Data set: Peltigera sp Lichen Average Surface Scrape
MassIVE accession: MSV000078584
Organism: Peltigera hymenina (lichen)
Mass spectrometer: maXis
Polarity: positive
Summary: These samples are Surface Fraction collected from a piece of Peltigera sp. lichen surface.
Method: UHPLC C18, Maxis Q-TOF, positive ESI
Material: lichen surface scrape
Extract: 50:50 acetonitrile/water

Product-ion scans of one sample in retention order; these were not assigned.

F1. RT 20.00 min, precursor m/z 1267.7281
- 1045.3004 = 3.44
- 1042.7576 = 3.64
- 786.8250 = 3.37
- 785.5024 = 4.11
- 783.3391 = 3.51
- 782.3458 = 15.92
- 781.5709 = 3.91
- 781.4731 = 3.51
- 781.3459 = 42.90
- 779.5554 = 5.73
- 777.1074 = 3.64
- 641.4945 = 4.25
- 639.4964 = 4.32
- 609.1403 = 4.38
- 604.4532 = 3.51
- 566.8980 = 5.93
- 550.4275 = 3.51
- 510.4043 = 5.60
- 509.3971 = 4.59
- 502.8504 = 3.51
- 430.9142 = 8.97
- 294.9369 = 44.24
- 242.9249 = 3.84
- 228.9553 = 5.19
- 226.9513 = 100.00
- 213.8380 = 3.64
- 200.0085 = 4.52
- 158.9622 = 9.78

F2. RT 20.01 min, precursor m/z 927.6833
- 927.6916 = 4.45
- 925.6389 = 25.66
- 510.3987 = 4.55
- 509.3958 = 8.39
- 507.3945 = 4.04
- 507.3631 = 4.29
- 443.2988 = 4.81
- 442.3012 = 34.91
- 441.2947 = 100.00
- 263.1303 = 3.94
- 262.1300 = 4.60
- 261.1317 = 11.25
- 226.9616 = 4.60

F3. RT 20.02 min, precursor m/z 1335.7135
- 996.8121 = 7.68
- 995.8110 = 3.65
- 851.3439 = 5.80
- 850.8622 = 3.39
- 850.3265 = 18.04
- 849.3273 = 34.40
- 702.8614 = 3.84
- 634.8972 = 4.43
- 556.8519 = 3.58
- 525.3730 = 3.39
- 510.4025 = 4.04
- 509.3910 = 19.74
- 507.1479 = 3.32
- 498.9067 = 3.32
- 478.9545 = 3.39
- 430.9127 = 10.55
- 362.9235 = 67.24
- 294.9366 = 4.36
- 228.9558 = 7.29
- 227.9526 = 5.08
- 226.9501 = 100.00
- 226.9151 = 3.32
- 158.9656 = 13.02
- 62.0540 = 3.91

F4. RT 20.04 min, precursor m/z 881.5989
- 814.5551 = 4.52
- 793.8837 = 3.39
- 749.5430 = 6.21
- 748.9315 = 3.31
- 748.5514 = 3.31
- 701.2441 = 3.79
- 685.4277 = 3.31
- 566.8930 = 3.31
- 525.3725 = 3.71
- 510.4076 = 3.39
- 509.3900 = 9.12
- 496.3283 = 3.47
- 417.3078 = 3.47
- 394.8850 = 3.55
- 393.2793 = 4.52
- 393.2256 = 3.71
- 391.2192 = 4.20
- 329.2518 = 4.03
- 270.9866 = 4.44
- 265.9741 = 3.79
- 260.1121 = 3.39
- 258.9001 = 3.55
- 226.9473 = 7.18
- 219.1079 = 3.31
- 218.1060 = 15.01
- 217.1028 = 100.00
- 215.0825 = 3.39
- 91.0908 = 4.12

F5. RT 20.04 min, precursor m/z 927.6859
- 925.6396 = 14.36
- 702.8685 = 3.05
- 510.3987 = 5.86
- 509.4004 = 19.52
- 461.7369 = 3.05
- 446.8782 = 5.57
- 444.2979 = 4.22
- 443.3016 = 10.38
- 442.3011 = 32.42
- 441.2958 = 100.00
- 307.9776 = 3.63
- 262.1389 = 4.51
- 261.1288 = 10.43
- 242.9294 = 3.22
- 226.9459 = 8.80
- 223.0715 = 3.16

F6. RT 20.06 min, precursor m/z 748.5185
- 748.5278 = 100.00
- 746.7598 = 3.49
- 746.6224 = 5.50
- 745.6669 = 5.28
- 745.4476 = 3.42
- 711.3912 = 4.39
- 707.2231 = 3.87
- 696.0622 = 3.64
- 692.1713 = 4.31
- 558.0789 = 3.42
- 525.3113 = 3.34
- 524.3237 = 4.31
- 519.8851 = 3.34
- 509.4064 = 4.83
- 496.3218 = 7.51
- 465.1604 = 3.34
- 318.2435 = 3.49
- 318.2151 = 4.09
- 289.1407 = 3.79
- 267.1114 = 3.34
- 266.1137 = 3.34
- 265.9603 = 8.33
- 265.1425 = 4.61
- 265.1008 = 5.35
- 263.0917 = 4.53
- 207.0242 = 4.09
- 197.9784 = 4.31
- 125.1261 = 3.27

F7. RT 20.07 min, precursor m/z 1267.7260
- 783.6287 = 3.19
- 783.3428 = 4.95
- 782.3453 = 15.10
- 781.3428 = 36.45
- 780.4644 = 4.49
- 779.5687 = 3.38
- 777.3454 = 4.04
- 774.1523 = 3.71
- 684.3234 = 3.06
- 577.3270 = 3.06
- 563.7401 = 3.91
- 539.9291 = 3.26
- 525.3793 = 3.71
- 511.3973 = 3.32
- 510.3960 = 4.10
- 509.4026 = 8.59
- 430.9093 = 10.35
- 353.2349 = 3.06
- 296.9326 = 3.45
- 294.9362 = 50.34
- 226.9499 = 100.00
- 158.9626 = 12.56
- 125.1373 = 3.84

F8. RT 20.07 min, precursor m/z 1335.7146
- 996.8190 = 4.08
- 852.3481 = 4.92
- 851.3387 = 4.85
- 850.3396 = 17.09
- 849.3387 = 26.93
- 748.5198 = 6.19
- 702.8610 = 10.27
- 640.3746 = 3.52
- 608.4081 = 3.52
- 583.8665 = 3.31
- 582.2345 = 3.66
- 511.4006 = 3.38
- 509.3912 = 12.59
- 498.9170 = 5.41
- 430.9125 = 6.26
- 411.0012 = 3.52
- 363.9220 = 9.99
- 363.3350 = 3.59
- 362.9265 = 62.99
- 346.6818 = 3.52
- 335.9560 = 3.80
- 230.9582 = 3.38
- 227.9529 = 7.53
- 226.9510 = 100.00
- 226.9048 = 3.59
- 162.8008 = 3.59
- 160.9775 = 3.73
- 158.9621 = 7.73

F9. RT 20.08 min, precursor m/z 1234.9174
- 751.5519 = 3.01
- 750.5322 = 17.02
- 749.5315 = 45.92
- 748.5304 = 100.00

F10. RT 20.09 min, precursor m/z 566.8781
- 564.9927 = 5.93
- 563.3617 = 6.78
- 523.3849 = 11.02
- 522.8932 = 6.35
- 511.4008 = 6.21
- 510.4005 = 26.12
- 509.3928 = 100.00
- 506.3727 = 5.65
- 503.0817 = 6.07
- 499.3877 = 5.65
- 481.4055 = 8.47
- 463.5045 = 6.49
- 449.3807 = 6.49
- 446.1319 = 6.07
- 430.9111 = 11.44
- 430.3246 = 5.93
- 366.3761 = 5.51
- 362.9202 = 6.64
- 313.2213 = 5.51
- 261.1197 = 10.31
- 254.1755 = 6.49
- 246.2298 = 8.33
- 243.2155 = 5.37
- 217.1920 = 6.35
- 217.0923 = 7.48
- 175.1712 = 6.07
- 163.1412 = 5.37
- 123.1369 = 7.48

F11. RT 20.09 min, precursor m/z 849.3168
- 814.4521 = 7.33
- 702.8467 = 7.86
- 695.5016 = 6.98
- 517.1925 = 6.98
- 509.4073 = 6.81
- 367.1675 = 12.74
- 365.3026 = 6.46
- 365.1010 = 6.98
- 364.2078 = 8.90
- 363.0692 = 7.68
- 362.9258 = 100.00
- 361.2397 = 6.63
- 361.1338 = 6.46
- 360.2606 = 7.86
- 332.1362 = 9.95
- 305.1650 = 6.63
- 296.9460 = 7.51
- 284.9355 = 6.81
- 249.1583 = 7.15
- 228.9486 = 8.55
- 227.9534 = 8.73
- 226.9492 = 72.75
- 200.9579 = 8.03
- 190.0882 = 7.51
- 189.1413 = 6.81
- 176.8639 = 7.86
- 158.9642 = 27.76
- 95.0576 = 7.15

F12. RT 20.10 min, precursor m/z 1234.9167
- 751.5376 = 4.31
- 750.5425 = 12.22
- 749.5344 = 41.60
- 748.5315 = 100.00

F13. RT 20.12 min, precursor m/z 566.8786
- 565.3713 = 6.74
- 564.5577 = 8.35
- 564.2220 = 6.74
- 546.4927 = 7.39
- 545.2976 = 8.18
- 519.3268 = 7.39
- 510.4658 = 11.88
- 510.4011 = 37.89
- 509.4700 = 7.22
- 509.3963 = 100.00
- 503.2694 = 8.03
- 431.9283 = 8.03
- 430.9137 = 12.68
- 393.7860 = 7.22
- 362.9268 = 17.18
- 294.9345 = 6.58
- 273.2618 = 7.06
- 265.9318 = 6.90
- 261.1241 = 17.18
- 226.9554 = 8.83
- 219.2030 = 6.74
- 172.8634 = 9.95
- 160.9749 = 6.90
- 159.9664 = 8.67
- 158.9600 = 14.44
- 149.1304 = 7.54
- 135.1209 = 8.83
- 133.1064 = 9.31

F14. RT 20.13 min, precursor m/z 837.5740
- 837.5851 = 100.00
- 770.8132 = 10.66
- 702.8632 = 6.15
- 634.8745 = 6.01
- 566.8829 = 12.84
- 526.3682 = 5.47
- 510.3920 = 15.44
- 509.3894 = 12.98
- 432.9140 = 6.97
- 403.1310 = 14.21
- 375.2147 = 6.15
- 362.9242 = 6.97
- 355.2920 = 6.42
- 354.3135 = 7.10
- 354.2648 = 5.47
- 353.2981 = 20.63
- 351.2070 = 5.60
- 349.3073 = 5.87
- 299.2973 = 6.83
- 277.2578 = 6.29
- 259.9583 = 6.01
- 226.9472 = 15.30
- 220.1415 = 7.65
- 217.1015 = 5.74
- 195.1324 = 5.33
- 174.0827 = 6.56
- 173.0780 = 34.84
- 158.9630 = 9.16

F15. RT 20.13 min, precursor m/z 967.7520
- 770.8618 = 4.23
- 511.3974 = 9.68
- 510.4681 = 4.31
- 510.3988 = 35.74
- 509.3985 = 100.00
- 509.1320 = 4.31
- 499.3843 = 5.37
- 485.3520 = 5.98
- 483.3697 = 5.98
- 483.3196 = 5.98
- 482.3662 = 9.16
- 481.3685 = 20.78
- 481.3442 = 10.30
- 479.4260 = 4.40
- 479.3541 = 5.11
- 449.3737 = 8.45
- 430.9063 = 6.43
- 410.3765 = 5.11
- 409.3865 = 12.32
- 280.1553 = 4.23
- 226.9563 = 4.23
- 217.1895 = 4.05
- 203.1793 = 4.23
- 191.1823 = 5.11
- 173.0758 = 4.75
- 169.9894 = 4.23
- 149.1272 = 4.49
- 100.9645 = 4.31

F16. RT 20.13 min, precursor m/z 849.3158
- 845.6005 = 10.91
- 631.4415 = 8.91
- 607.0253 = 9.64
- 602.5515 = 7.28
- 521.3162 = 8.00
- 511.4025 = 8.54
- 509.4061 = 13.27
- 509.3787 = 8.91
- 473.3485 = 7.45
- 449.3799 = 8.54
- 434.3297 = 8.54
- 430.9017 = 10.55
- 377.2724 = 8.73
- 367.1765 = 9.27
- 365.1481 = 13.64
- 362.9240 = 100.00
- 361.2329 = 7.45
- 361.1686 = 9.45
- 361.0740 = 7.28
- 361.0060 = 8.36
- 317.0981 = 8.00
- 316.1242 = 9.82
- 279.2033 = 8.18
- 226.9503 = 82.18
- 189.1470 = 8.36
- 189.0527 = 9.64
- 158.9632 = 37.08
- 76.1053 = 7.64

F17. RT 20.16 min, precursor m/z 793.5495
- 791.9862 = 67.06
- 791.4990 = 58.81
- 762.4404 = 57.63
- 759.0040 = 57.63
- 754.5744 = 62.35
- 650.5284 = 59.99
- 603.1276 = 56.45
- 578.3751 = 51.77
- 509.4639 = 59.99
- 509.3944 = 100.00
- 507.2784 = 50.59
- 498.3880 = 61.17
- 470.8701 = 51.77
- 425.2206 = 54.12
- 409.3929 = 61.17
- 334.2692 = 51.77
- 311.2711 = 69.42
- 309.2071 = 85.86
- 308.8976 = 92.93
- 307.1086 = 63.52
- 305.1306 = 62.35
- 302.1457 = 61.17
- 244.2070 = 50.59
- 242.9171 = 57.63
- 228.9572 = 59.99
- 173.0756 = 57.63
- 134.1141 = 54.12
- 132.1049 = 67.06
